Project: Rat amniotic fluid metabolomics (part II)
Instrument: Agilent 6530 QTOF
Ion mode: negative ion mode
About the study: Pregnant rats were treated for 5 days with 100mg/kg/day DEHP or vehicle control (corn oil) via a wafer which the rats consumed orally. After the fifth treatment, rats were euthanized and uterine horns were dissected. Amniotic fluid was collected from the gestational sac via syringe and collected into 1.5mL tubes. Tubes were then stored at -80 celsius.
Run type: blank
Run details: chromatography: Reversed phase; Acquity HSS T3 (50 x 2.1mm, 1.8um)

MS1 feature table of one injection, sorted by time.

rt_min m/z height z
25.14 699.477 2.8e3 -
25.14 768.536 1.6e3 -
25.15 788.582 7.9e3 1
25.15 115.955 3.2e3 -
25.17 201.890 1.7e3 -
25.17 456.218 1.6e3 -
25.17 816.624 1.6e3 -
25.18 886.578 2.2e3 1
25.18 362.945 2.1e3 -
25.18 211.918 1.7e3 -
25.19 802.572 1.7e3 -
25.19 428.187 3.0e3 -
25.19 864.612 1.5e3 -
25.22 227.201 1.6e3 -
25.23 842.535 3.9e3 1
25.23 904.507 1.7e3 1
25.24 862.597 1.8e3 1
25.24 207.924 1.5e3 -
25.24 136.894 3.4e3 -
25.24 326.188 1.9e3 1
25.24 381.374 1.6e3 1
25.25 841.633 4.6e3 -
25.25 816.612 3.0e3 1
25.25 575.444 2.9e3 1
25.26 165.896 1.9e3 -
25.26 248.962 1.8e3 -
25.27 685.505 9.7e3 1
25.28 826.639 6.4e3 1
25.28 914.566 2.3e3 1
25.29 992.581 3.1e3 1
25.29 585.474 1.8e3 1
25.29 846.580 9.9e3 1
25.29 986.566 5.1e3 1
25.29 942.554 3.5e3 1
25.29 702.543 2.2e3 1
25.30 636.557 8.6e3 1
25.30 626.525 2.7e3 -
25.31 792.563 6.7e3 1
25.32 840.610 4.6e3 -
25.34 880.605 8.3e3 1
25.34 838.598 7.1e3 1
25.34 850.468 1.9e3 1
25.35 818.534 8.9e3 1
25.35 923.510 1.4e3 -
25.38 852.656 5.8e3 1
25.38 871.615 5.7e3 1
25.38 793.599 3.7e3 -
25.38 889.576 1.8e3 -
25.39 939.603 2.3e3 -
25.39 842.628 3.0e3 1
25.39 933.589 2.5e3 1
25.39 594.547 1.7e3 1
25.39 854.622 1.5e3 -
25.39 938.597 1.5e3 -
25.39 868.608 1.4e3 1
25.41 864.609 3.3e3 1
25.42 794.541 3.7e3 -
25.42 874.578 2.3e3 1
25.43 796.567 2.1e3 1
25.44 814.599 6.6e3 1
25.44 701.488 1.5e3 1
25.45 882.602 2.1e3 1
25.46 611.490 4.2e3 1
25.48 965.617 2.3e3 -
25.48 832.628 2.0e3 -
25.48 248.962 1.6e3 -
25.49 844.603 4.3e3 1
25.49 866.622 2.7e3 1
25.49 776.559 8.6e3 1
25.49 866.628 2.5e3 1
25.49 207.924 1.6e3 -
25.49 138.895 1.4e3 -
25.51 134.893 5.1e3 -
25.52 675.475 1.8e3 1
25.53 976.581 1.7e3 1
25.54 908.600 4.5e3 1
25.54 926.564 1.5e3 1
25.54 752.558 6.1e3 1
25.54 966.613 1.5e3 -
25.55 819.614 6.4e3 1
25.55 959.601 3.7e3 1
25.55 915.589 3.0e3 1
25.55 887.603 1.7e3 -
25.56 897.631 8.9e3 1
25.58 101.024 2.3e3 -
25.60 816.612 3.9e3 -
25.60 794.570 3.4e3 -
25.61 822.582 9.3e3 1
25.61 805.985 6.7e3 1
25.61 918.555 4.1e3 1
25.61 218.956 3.2e3 -
25.61 767.607 1.8e3 1
25.62 962.566 5.3e3 1
25.62 817.620 2.5e3 1
25.63 882.624 9.1e3 1
25.63 968.580 3.4e3 1
25.63 203.972 2.4e3 -
25.63 890.571 2.4e3 1
25.63 85.947 1.5e3 -
25.64 159.948 4.5e3 -
25.64 134.890 3.6e3 -
25.64 950.606 1.8e3 1
25.67 661.504 4.0e3 1
25.67 651.478 3.7e3 1
25.67 687.520 1.5e3 -
25.68 867.633 2.1e3 1
25.69 845.632 1.0e4 1
25.69 986.618 3.5e3 -
25.69 778.576 1.9e3 1
25.70 941.607 5.2e3 1
25.70 688.588 2.4e3 1
25.70 991.635 3.7e3 1
25.70 752.561 3.4e3 1
25.70 913.620 2.6e3 1
25.71 985.619 5.8e3 -
25.71 866.629 4.0e3 -
25.72 173.957 3.8e3 -
25.72 678.557 2.5e3 1
25.73 774.538 1.8e3 1
25.74 776.558 2.1e3 -
25.75 701.494 2.1e3 1
25.77 637.506 9.4e3 1
25.77 395.389 2.0e3 -
25.78 752.343 1.6e3 1
25.79 754.340 1.9e3 1
25.80 310.930 1.7e3 -
25.82 304.913 2.2e3 -
25.85 885.631 3.0e3 1
25.85 807.615 2.2e3 1
25.85 947.605 1.6e3 1
25.86 988.580 1.6e3 1
25.87 926.611 3.4e3 1
25.87 903.595 1.7e3 1
25.87 278.879 1.6e3 -
25.90 687.522 4.0e3 1
25.90 201.888 1.6e3 -
25.90 677.492 1.1e4 1
25.90 260.904 1.4e3 -
25.91 120.039 1.9e3 -
25.92 256.236 1.7e3 -
25.93 845.659 2.2e3 -
25.93 828.653 2.0e3 -
25.94 138.895 2.4e3 -
25.94 914.606 2.1e3 1
25.94 973.616 1.8e3 1
25.95 842.629 2.6e3 -
25.95 207.924 2.0e3 -
25.97 892.643 2.6e3 1
26.01 115.921 3.5e3 -
26.01 717.441 1.8e3 1
26.01 284.877 1.4e3 -
26.02 778.361 2.9e3 1
26.02 774.405 1.5e3 1
26.02 260.903 1.5e3 -
26.03 149.994 3.7e3 -
26.03 248.963 1.8e3 -
26.06 805.986 7.3e3 1
26.06 957.970 4.6e3 -
26.06 778.574 2.3e3 1
26.07 854.669 3.3e3 1
26.07 940.617 3.2e3 1
26.08 728.560 2.6e3 1
26.10 628.543 3.4e3 1
26.10 724.519 3.1e3 1
26.10 638.573 1.6e3 1
26.10 911.646 6.4e3 1
26.10 929.605 2.6e3 1
26.10 979.634 2.1e3 1
26.10 901.619 1.7e3 1
26.11 833.631 4.5e3 1
26.11 973.617 2.6e3 1
26.11 289.918 1.6e3 -
26.12 227.201 2.1e3 -
26.15 278.883 1.5e3 -
26.18 203.885 1.5e3 -
26.20 205.840 3.6e3 -
26.20 201.887 2.5e3 -
26.20 197.809 2.0e3 -
26.20 802.569 1.9e3 -
26.21 284.881 2.4e3 -
26.21 198.931 2.4e3 -
26.22 200.859 3.4e3 -
26.22 230.872 2.7e3 -
26.22 199.850 1.7e3 -
26.23 193.857 2.2e3 -
26.23 188.903 1.7e3 -
26.23 869.674 1.7e3 -
26.23 183.856 1.6e3 -
26.24 207.837 3.5e3 -
26.24 284.878 3.2e3 -
26.24 191.861 2.7e3 -
26.25 260.900 1.5e3 -
26.25 195.813 1.6e3 -
26.28 728.344 1.5e3 1
26.29 162.840 2.1e3 -
26.29 940.617 1.6e3 1
26.30 603.476 5.5e3 1
26.32 182.900 1.6e3 -
26.33 821.631 5.3e3 1
26.33 967.634 2.8e3 1
